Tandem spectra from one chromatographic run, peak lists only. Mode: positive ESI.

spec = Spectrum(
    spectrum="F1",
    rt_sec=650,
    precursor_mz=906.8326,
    mz=[185.7761,223.2361,227.0609,228.0620,295.0818,296.0818,353.8102,354.6569,363.1009,364.1068,425.0968,426.3535,431.1200,499.1433,507.7223,514.4767,514.5715,525.4832,529.0116,538.6508,566.9905,567.1580,581.5096,591.3039,607.5755,630.4739,635.1776,678.2204,703.2005,704.2159,771.2229,839.2483,849.1579,904.0102,904.1964,905.0011],
    y=[5,5,100,20,16,10,6,6,28,5,5,6,32,21,5,5,5,5,6,5,6,17,5,8,5,6,23,5,19,5,11,7,6,5,6,17]
)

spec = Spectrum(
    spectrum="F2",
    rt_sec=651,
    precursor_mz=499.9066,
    mz=[91.0163,122.0239,124.0751,159.0399,160.0443,179.9756,198.0731,199.1952,227.0601,228.0611,231.0384,292.8608,293.9450,341.3384,360.9218,362.7847,363.1055,372.2247,386.3617,389.0385,417.4652,431.1184,457.0888,496.7703,496.8183,497.0597,497.5568,497.8190,497.8543,498.0583],
    y=[4,4,3,19,3,3,5,4,100,7,4,3,5,4,4,4,19,3,4,3,4,6,4,8,12,3,3,6,4,4]
)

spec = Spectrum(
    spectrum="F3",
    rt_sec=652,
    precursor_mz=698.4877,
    mz=[159.0405,159.1817,162.0879,162.1842,165.8217,217.0305,227.0618,228.0710,295.0880,363.1005,431.1195,434.1278,451.3023,499.1395,566.0952,567.1567,568.1714,580.6621,590.2058,628.8508,630.3992,631.8593,635.1962,637.2393,645.7592,665.2495,665.7289,673.1191,695.7548,695.7935,696.9103],
    y=[25,12,8,9,11,10,100,9,9,35,75,9,8,27,10,57,9,15,14,8,8,8,27,10,9,20,10,10,13,8,11]
)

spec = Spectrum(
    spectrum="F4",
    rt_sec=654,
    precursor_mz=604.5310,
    mz=[177.0608,177.2092,201.0480,227.0613,228.0711,229.0700,252.9902,264.2959,269.0904,291.2179,295.0244,298.3091,305.0085,307.3455,363.0994,391.6537,405.1133,426.0864,431.1340,502.7208,503.6848,503.7429,505.6926,537.6581,545.8583,549.7856,560.0918,601.8365,601.9171,602.8267,602.8794],
    y=[38,45,37,55,33,36,44,42,37,32,35,45,36,36,34,39,32,34,37,100,40,71,41,34,38,35,34,32,36,55,61]
)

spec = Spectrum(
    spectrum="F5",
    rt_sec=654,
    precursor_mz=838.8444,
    mz=[159.0377,173.1654,177.2224,183.1915,199.0576,201.0621,220.1746,227.0603,228.0623,266.0914,295.0844,345.0775,350.2772,363.1022,364.0969,365.1162,431.1208,432.1245,433.1245,433.1577,448.1111,466.7649,497.1706,498.9030,499.1364,526.0948,567.1615,568.1733,582.6381,607.6246,635.1871,703.2048,704.2144,771.2263,772.2285,773.2438],
    y=[16,4,6,6,4,5,4,100,15,5,8,4,5,17,7,6,29,6,5,5,6,5,5,5,6,4,28,7,5,5,19,26,7,10,7,4]
)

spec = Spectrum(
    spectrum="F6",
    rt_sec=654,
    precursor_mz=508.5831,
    mz=[155.1443,159.0419,164.0170,227.0571,240.0467,309.1978,371.3434,371.9905,373.8932,384.2207,437.4476,437.9557,439.3515,440.1871,441.1661,475.5311,476.5430,487.5644,498.2274,505.5719,505.7571,506.0732,506.5224,506.7271,506.7803,508.5783],
    y=[72,68,60,57,66,69,54,54,100,66,53,63,82,54,82,53,78,56,53,97,72,54,62,75,57,54]
)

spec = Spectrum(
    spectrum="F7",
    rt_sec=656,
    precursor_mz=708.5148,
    mz=[159.0396,166.2063,176.1535,227.0624,243.0455,439.4199,440.4191,441.4230,448.1295,465.4499,475.5441,495.3703,495.5042,496.5067,507.3680,551.5940,552.5963,555.1706,574.8005,582.3210,603.4269,607.6829,608.6942,609.6940,619.8556,634.3081,635.0703,663.7747,664.7762,665.8622,666.7908,673.2841,688.8154,705.8211,705.9428,706.8608],
    y=[9,5,5,20,7,30,8,6,9,5,6,5,100,31,7,45,18,6,5,5,5,20,12,7,7,5,5,80,41,5,8,5,5,6,7,5]
)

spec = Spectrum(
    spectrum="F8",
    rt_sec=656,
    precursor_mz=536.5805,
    mz=[159.0396,210.2221,227.0598,266.0949,336.9580,337.1005,364.1014,365.1010,401.1966,402.1580,448.8951,455.3664,466.4682,483.7603,492.7905,494.7497,503.1132,519.8813,520.7664,533.6163,533.6957,533.8019,534.8740],
    y=[52,48,100,30,28,28,30,30,31,39,30,29,31,27,27,28,30,30,34,34,24,28,36]
)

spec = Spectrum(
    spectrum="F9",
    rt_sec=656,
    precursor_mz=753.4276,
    mz=[91.0173,94.1079,146.1860,159.0369,163.1921,219.0301,227.0597,245.2462,347.4183,371.3419,441.5035,464.0210,465.4456,499.1519,505.5628,522.3304,557.6966,612.7676,684.9759,685.7634,686.7699,687.2912,687.7812,688.7933,688.9774,704.7087,709.7231,710.7186,711.7217,712.7236,713.7419,749.8563,749.9091,750.3977,750.8889,751.9166],
    y=[8,8,6,13,6,7,23,6,6,7,6,6,6,7,7,8,6,6,8,100,92,6,21,6,6,6,24,24,16,7,6,6,6,7,9,10]
)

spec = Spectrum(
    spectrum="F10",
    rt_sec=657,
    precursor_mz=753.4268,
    mz=[159.0412,227.0609,245.0750,269.0939,277.0735,371.3461,395.0767,419.4607,422.9944,431.1264,483.1577,497.6726,498.7078,506.4542,523.5918,553.4839,573.3741,582.6722,684.4452,685.7670,685.9584,686.7706,687.7793,693.4553,709.4516,709.7201,710.7267,711.7249,712.7232,712.7671,727.8143,737.3964,749.8767,750.8710,751.1946,751.8727],
    y=[5,8,4,4,4,4,4,4,5,5,4,5,4,5,4,4,4,4,5,100,4,37,10,4,4,20,13,16,6,10,4,5,7,8,4,9]
)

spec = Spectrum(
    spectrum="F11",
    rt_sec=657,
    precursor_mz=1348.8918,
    mz=[152.0780,159.0426,177.1510,227.0621,259.2113,331.2898,332.8894,363.0542,363.1059,380.1003,431.1273,481.1079,499.1501,519.4689,547.2221,557.6266,567.1538,635.7838,655.6299,684.3359,685.7664,686.7717,687.7735,688.7728,693.3683,703.2012,726.8267,729.8163,1014.1269,1025.2627,1027.2712,1111.3495,1237.8618,1256.0028,1277.8665,1340.6313],
    y=[3,3,3,6,3,3,3,3,5,4,6,3,5,3,3,4,3,3,3,3,100,41,18,4,3,5,4,3,3,4,3,3,3,3,3,3]
)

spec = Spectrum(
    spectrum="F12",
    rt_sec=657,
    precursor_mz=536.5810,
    mz=[159.0403,164.1803,171.1491,227.0588,266.0983,269.1037,295.0862,318.9513,335.1011,357.3160,359.9962,383.8816,401.1930,421.1910,449.4481,463.4814,478.7750,482.7606,494.7742,515.2449,515.8957,533.5760,533.6273,534.0831,534.1289,534.5891,534.7041,534.8137,534.8716],
    y=[100,68,92,56,79,73,84,68,56,61,71,66,60,69,73,61,63,68,60,66,82,95,50,68,97,94,63,45,82]
)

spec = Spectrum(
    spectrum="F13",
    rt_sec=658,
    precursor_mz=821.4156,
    mz=[135.1517,146.1672,157.1635,159.0377,161.1830,163.2002,197.1722,227.0604,228.0681,271.1024,281.2639,337.0935,353.0658,363.0997,373.3664,397.1803,431.1195,488.5674,489.0519,489.5795,516.1308,516.1670,575.5829,589.7565,617.3837,629.4553,675.8023,685.7637,686.7712,687.7655,690.3004,727.7261,746.8203,755.8827,771.2003,800.3242],
    y=[7,8,11,11,13,6,7,15,7,6,9,6,6,7,6,8,6,8,6,7,8,7,7,7,6,6,8,100,42,14,7,6,7,6,6,9]
)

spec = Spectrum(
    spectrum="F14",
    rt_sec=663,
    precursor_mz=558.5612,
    mz=[142.9681,159.0427,217.0221,222.0341,227.0578,228.0627,272.3366,282.3235,287.0387,287.1804,312.3564,327.1404,337.0462,353.0709,416.4452,423.0758,424.0797,425.1297,426.0742,431.1125,437.4019,460.6597,465.7591,481.4917,493.3622,494.3827,519.2347,525.1042,526.0944,550.1259,555.1326,555.6016,555.6336,556.6296],
    y=[53,41,82,53,90,42,52,52,72,44,41,39,41,100,38,41,49,41,58,67,48,38,49,42,41,38,48,51,39,38,57,51,42,65]
)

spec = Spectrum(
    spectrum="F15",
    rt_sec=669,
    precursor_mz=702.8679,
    mz=[114.0219,159.0412,161.0537,192.0463,227.0608,228.0631,253.0978,268.8847,273.3222,295.0815,330.4024,343.3713,363.0984,415.2395,427.3157,431.1223,432.1235,443.5401,467.7588,495.4925,499.1371,500.1490,523.6117,559.6113,567.1622,568.1546,603.8181,622.7261,636.7395,637.2605,663.7836,678.1166,695.8806,699.3271,699.8347,700.9549],
    y=[6,31,6,4,72,9,4,5,5,13,5,4,37,4,5,100,11,4,4,5,26,6,4,4,34,5,4,6,5,4,5,4,4,5,4,13]
)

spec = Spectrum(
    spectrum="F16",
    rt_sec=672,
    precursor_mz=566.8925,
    mz=[91.0225,117.9388,157.0277,159.0405,161.1020,227.0616,231.0941,244.9578,262.3142,294.8825,295.0806,296.0851,297.0809,329.8655,363.1042,364.1026,365.1069,389.0721,431.0665,431.1275,432.1277,434.1301,467.7270,478.7665,499.1560,499.6023,510.7948,521.8286,563.6619,563.8557,564.1204,564.8965,566.8939],
    y=[5,6,7,59,7,100,6,7,5,6,28,14,5,5,82,11,5,5,6,51,11,5,6,6,12,6,5,5,6,9,6,11,12]
)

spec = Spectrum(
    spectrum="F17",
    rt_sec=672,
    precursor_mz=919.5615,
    mz=[159.0449,227.0594,244.0540,295.0823,307.0891,363.1081,461.2579,484.9643,503.4890,504.4913,505.4920,520.5003,537.5129,538.5156,547.5088,565.5145,566.5169,568.5303,579.5630,607.5543,652.1685,786.9358,788.2208,792.8843,813.9320,814.9191,830.9457,857.9432,858.9360,859.9468,873.9630,899.9703,900.9690,901.9849,907.2444,917.9883],
    y=[8,22,5,7,5,9,5,6,100,40,9,12,19,6,7,12,10,5,9,9,7,5,6,5,9,7,14,6,6,5,6,7,12,7,8,78]
)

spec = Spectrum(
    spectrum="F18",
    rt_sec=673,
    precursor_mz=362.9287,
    mz=[157.0651,159.0424,161.0439,205.2251,227.0622,228.0674,229.1948,250.0369,251.2092,319.3014,361.2832,361.3231,361.3740,361.4098],
    y=[7,89,8,7,100,5,9,6,6,6,6,12,6,15]
)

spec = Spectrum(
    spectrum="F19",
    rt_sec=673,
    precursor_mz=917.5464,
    mz=[227.0646,243.0426,431.1223,493.4922,501.4655,502.4851,503.4890,504.4909,505.4935,520.5016,521.5024,537.5094,538.5183,540.5265,547.4949,565.5189,566.5262,589.5380,607.5516,608.5501,786.9218,813.9291,814.9248,815.9290,830.9390,839.9119,857.9349,858.9321,859.9525,872.9768,873.9696,874.9742,899.9672,900.9810,901.9744,902.9822],
    y=[24,7,7,7,10,9,100,43,11,11,8,31,16,9,10,33,20,7,21,8,7,9,13,9,9,10,13,20,7,7,9,11,21,20,7,7]
)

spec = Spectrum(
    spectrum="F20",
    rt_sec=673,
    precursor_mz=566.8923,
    mz=[92.9238,121.0809,157.0626,159.0406,161.0010,227.0621,269.0985,287.1442,295.0848,296.0835,297.0879,363.1038,364.1039,387.3153,431.1248,432.1238,433.1366,464.7358,465.7705,467.7374,487.2508,499.1434,520.8219,521.8331,534.6009,541.3784,563.6100,564.5886,564.8346,564.8775,566.8964],
    y=[7,9,8,71,7,80,8,9,55,7,7,100,11,7,75,19,8,8,8,9,7,10,8,8,10,8,10,9,7,13,25]
)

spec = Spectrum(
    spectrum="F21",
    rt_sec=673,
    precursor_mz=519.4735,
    mz=[104.9622,149.9532,227.0619,235.2429,243.0550,263.9448,313.3296,314.1472,318.0534,326.3826,359.8960,377.4447,384.3126,386.0773,389.0447,407.6676,431.1297,439.3464,464.7401,464.8001,474.0765,487.2113,504.7784,509.7045,515.0532,515.7852,516.7678,517.6198,517.7669,517.8058],
    y=[34,37,100,34,29,32,30,37,23,28,38,30,47,34,30,27,31,28,39,35,28,34,30,32,32,28,27,27,74,31]
)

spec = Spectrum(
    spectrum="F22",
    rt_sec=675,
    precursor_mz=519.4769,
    mz=[124.8373,159.0448,201.0479,227.0586,243.0391,277.3130,289.2930,318.0643,363.0934,385.3707,386.0739,429.4103,437.2039,439.1664,454.3835,488.5823,489.0796,489.5365,499.0518,502.7806,511.6115,515.0117,515.6127,516.2324,516.7470,517.6938,517.7582,517.8010],
    y=[43,57,52,100,50,63,51,49,43,51,44,50,43,46,50,45,67,44,54,60,49,52,52,34,50,52,45,45]
)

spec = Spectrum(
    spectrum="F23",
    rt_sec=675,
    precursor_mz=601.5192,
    mz=[133.1005,159.0466,221.2206,227.0620,228.0649,263.2916,295.0818,312.0969,362.9796,363.1060,402.1295,431.1283,435.3580,478.7244,488.7363,499.1355,506.6755,508.2090,531.7322,531.7643,545.6281,546.8609,558.8435,560.3250,567.1513,598.6847,599.1848,599.6811,599.7773,599.8243],
    y=[15,14,16,100,19,15,40,10,14,19,14,44,12,11,12,25,11,11,14,12,11,11,11,10,25,14,14,26,14,12]
)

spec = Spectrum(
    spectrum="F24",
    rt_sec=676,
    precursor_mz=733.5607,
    mz=[139.1074,159.0405,211.1941,212.1976,227.0616,228.0627,286.0922,293.1003,331.0045,363.0959,421.0900,431.1189,461.4322,470.1570,497.3410,499.1592,500.1637,509.6230,545.7214,551.1512,558.7567,564.6440,567.1505,572.7609,619.8160,624.2243,646.9014,654.4600,664.2015,693.1655,710.1216,718.0096,730.8229,731.3264,731.4976,731.5508],
    y=[8,25,9,9,100,12,8,9,9,18,8,26,10,9,9,13,7,9,8,10,7,8,10,8,7,9,8,8,8,9,10,11,10,8,8,9]
)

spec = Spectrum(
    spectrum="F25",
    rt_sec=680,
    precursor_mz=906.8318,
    mz=[78.9733,159.0409,227.0614,241.2924,243.0472,249.2694,295.0869,333.2033,358.9449,363.1011,365.1143,430.2196,431.1225,437.2376,499.1438,500.1524,567.1693,635.1866,636.1899,637.1822,637.2163,703.2044,703.8567,704.2104,705.2070,756.6962,771.2285,772.2286,818.7390,838.3389,839.2466,840.2592,840.4265,904.0106,904.9931,905.1746],
    y=[4,15,100,4,3,4,3,3,4,22,3,4,25,3,14,6,12,34,6,3,3,21,3,7,6,4,26,4,4,4,16,3,3,6,7,6]
)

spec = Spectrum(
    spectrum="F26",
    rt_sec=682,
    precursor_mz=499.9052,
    mz=[91.0215,145.0003,159.0401,160.0444,213.1181,227.0618,228.0661,229.0651,229.8490,243.0393,258.0056,273.2874,295.0856,361.1959,363.1049,364.1052,431.1290,432.1414,433.3919,463.4233,466.5565,496.8113,497.0754,497.3639,497.4971,497.5535,497.8123],
    y=[4,3,20,4,3,100,7,3,3,3,4,3,5,3,15,3,5,4,3,3,3,2,4,3,3,3,5]
)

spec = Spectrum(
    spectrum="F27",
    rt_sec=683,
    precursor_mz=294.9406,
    mz=[91.0196,102.0841,151.1495,157.0682,159.0411,160.0461,160.2092,179.2026,200.8257,219.2017,227.0237,227.0611,228.0617,239.1632,257.2767,263.2881,293.2793,293.3193],
    y=[9,5,5,6,100,8,15,4,4,5,4,57,7,4,4,5,9,4]
)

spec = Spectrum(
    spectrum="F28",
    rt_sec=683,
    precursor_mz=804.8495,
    mz=[146.1882,147.1652,159.0382,161.1622,205.0820,227.0618,228.0566,229.0647,235.9940,243.0513,295.0826,329.4051,363.1037,369.0683,388.1609,421.0981,427.8687,431.1238,432.1269,433.4367,438.3946,460.0692,499.1484,500.1537,567.1692,605.7341,635.1815,643.4517,664.6221,680.8585,703.1865,759.2100,768.7167,802.0751,803.0557,803.1837],
    y=[75,8,19,8,7,100,7,8,9,11,11,11,35,10,8,8,10,20,7,8,7,10,18,8,20,8,8,7,9,7,10,8,7,9,8,7]
)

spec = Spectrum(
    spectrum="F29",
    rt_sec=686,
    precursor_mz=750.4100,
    mz=[220.2116,227.0631,271.2222,331.3137,333.2476,338.0210,343.0789,363.0992,397.2305,411.3377,412.7640,433.1237,439.3638,447.3857,569.1580,576.6904,612.3041,654.6320,654.6917,679.8022,685.7588,693.6879,694.6859,696.6678,709.7258,710.7302,711.7248,711.8759,712.7333,713.7345,714.7273,717.4185,747.0288,747.2037,747.8397,748.2188],
    y=[3,11,3,3,2,3,3,3,3,2,2,3,2,4,3,3,2,3,3,2,2,3,6,3,100,40,50,3,24,4,2,3,3,5,2,10]
)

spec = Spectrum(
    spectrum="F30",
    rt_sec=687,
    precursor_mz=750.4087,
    mz=[130.0187,159.0041,227.0054,653.4698,685.5963,693.5143,694.5219,695.5138,709.5533,710.5551,711.5562,712.5558,713.5588,747.0277,748.0333],
    y=[3,4,3,2,2,5,4,5,100,49,42,18,3,7,2]
)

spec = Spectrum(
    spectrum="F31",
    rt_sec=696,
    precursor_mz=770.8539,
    mz=[148.1650,159.0020,201.0005,227.0068,228.0095,229.0181,263.1850,264.1963,295.0215,298.0974,301.2498,309.1702,345.2700,359.9713,363.0138,371.2466,395.4301,431.0203,432.0578,475.4578,499.0229,501.0250,567.0212,568.0370,569.0261,570.0786,580.2834,603.6414,609.5430,621.0803,634.5894,635.0297,636.0352,703.0377,704.0299,768.8948],
    y=[7,37,6,100,15,7,9,7,6,6,6,7,6,5,22,9,6,55,5,7,41,7,34,5,6,6,6,6,7,6,5,15,7,10,5,6]
)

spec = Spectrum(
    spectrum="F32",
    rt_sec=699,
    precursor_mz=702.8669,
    mz=[159.0017,216.9825,225.9892,226.8517,227.0062,228.0128,271.9654,295.0057,345.2438,363.0146,364.0121,365.1086,401.3221,410.7924,430.8080,431.0182,432.0180,433.0226,437.2971,480.6781,494.6938,495.7124,499.0186,500.0205,501.0262,566.9684,567.0240,579.5482,609.0105,615.0320,633.6552,635.0226,646.7781,669.8172,699.1567,699.6448],
    y=[25,4,3,3,75,4,3,9,4,32,6,3,3,3,3,100,13,3,3,3,3,3,36,4,6,3,23,3,3,3,4,13,3,3,5,4]
)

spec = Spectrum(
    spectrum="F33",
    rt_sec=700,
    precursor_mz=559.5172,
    mz=[159.0412,227.0660,263.3208,290.0418,295.0799,353.0597,431.1215,437.0834,453.3744,489.0974,492.7004,493.3765,493.5093,499.1410,503.4594,529.0233,557.6844,557.8235,557.9155],
    y=[100,92,40,45,45,37,57,44,39,42,69,44,48,43,40,45,40,45,45]
)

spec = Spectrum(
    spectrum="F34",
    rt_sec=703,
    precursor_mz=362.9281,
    mz=[91.0205,159.0397,160.0424,195.2114,217.1451,227.0589,228.0641,235.2469,295.0767,361.3080],
    y=[8,56,5,5,5,100,10,7,6,3]
)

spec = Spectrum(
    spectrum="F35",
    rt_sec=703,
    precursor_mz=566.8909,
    mz=[115.1252,159.0390,160.0462,201.2562,227.0589,228.0652,231.0406,295.0777,296.1116,297.0920,313.3440,336.7779,363.0992,364.1006,365.1011,371.3599,392.2001,431.1182,432.1255,464.7469,466.7547,478.7686,499.1382,500.1326,510.7975,520.8240,520.8876,522.8065,526.2665,530.0724,530.7775,562.7404,564.6685,564.8991,565.1321,566.8873],
    y=[6,54,6,5,100,14,6,44,5,7,7,5,76,12,5,6,5,76,5,6,6,6,6,5,5,5,7,6,8,5,11,5,5,6,8,5]
)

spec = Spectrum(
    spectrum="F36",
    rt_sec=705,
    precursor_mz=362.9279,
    mz=[64.0114,157.0822,159.0404,161.1294,227.0604,228.0640,245.0818,296.2403,319.3396,328.3012,340.9461,361.3787],
    y=[6,7,69,7,100,12,6,6,6,6,8,10]
)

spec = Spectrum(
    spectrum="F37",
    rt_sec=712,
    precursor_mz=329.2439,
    mz=[258.1338,287.0831,327.1508,327.1818,327.2249,329.2433],
    y=[6,8,6,10,5,100]
)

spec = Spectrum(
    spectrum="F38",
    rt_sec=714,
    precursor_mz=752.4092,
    mz=[109.0982,158.9706,226.9524,233.1103,244.9607,245.1725,252.9640,273.9452,348.9525,391.0490,402.3088,404.9194,424.2660,430.9144,446.8696,447.1557,467.2940,504.8647,544.9139,572.3896,592.8025,636.8789,641.8453,679.3629,680.5408,685.4377,687.9794,695.3444,706.8929,709.2069,709.3780,710.3852,711.3762,712.3795,749.5791,750.5660],
    y=[8,11,22,8,8,9,8,9,8,9,8,8,10,8,8,9,10,8,9,9,9,9,13,8,10,13,11,16,11,8,100,53,61,14,10,9]
)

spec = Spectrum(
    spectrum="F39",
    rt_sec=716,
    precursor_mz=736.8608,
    mz=[159.0026,227.0050,227.2041,266.0229,350.0942,363.0117,364.0136,367.0264,410.4267,425.9734,431.0159,432.0371,463.8941,465.3183,480.4481,495.6782,495.7136,499.0167,548.5778,567.0094,597.0378,628.9855,633.7412,635.0287,636.0731,667.1320,697.1223,702.0706,703.0262,719.6927,732.9880,733.7230,733.8409,734.8333],
    y=[22,100,7,7,9,23,10,9,10,8,27,8,7,10,7,13,12,19,9,11,8,8,8,7,7,9,8,9,20,8,10,21,10,15]
)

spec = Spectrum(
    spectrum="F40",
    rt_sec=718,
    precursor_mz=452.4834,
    mz=[102.0935,132.9631,158.9653,160.9689,216.9224,218.9170,226.9539,228.2381,229.2328,256.2694,256.9716,257.2651,260.0207,261.0280,317.8903,330.7771,362.9242,371.1653,382.9622,385.1793,413.2700,426.1013,449.3140,450.2087,452.4824],
    y=[10,6,11,6,6,7,8,17,13,10,6,7,7,4,6,7,8,6,7,6,11,6,7,8,100]
)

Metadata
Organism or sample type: Cyanobacteria
MS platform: maXis
Preparation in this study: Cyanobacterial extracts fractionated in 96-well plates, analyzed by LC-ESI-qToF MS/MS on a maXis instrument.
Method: LC-ESI-qToF MS/MS, maXis
Study: Cyanobacteria
MassIVE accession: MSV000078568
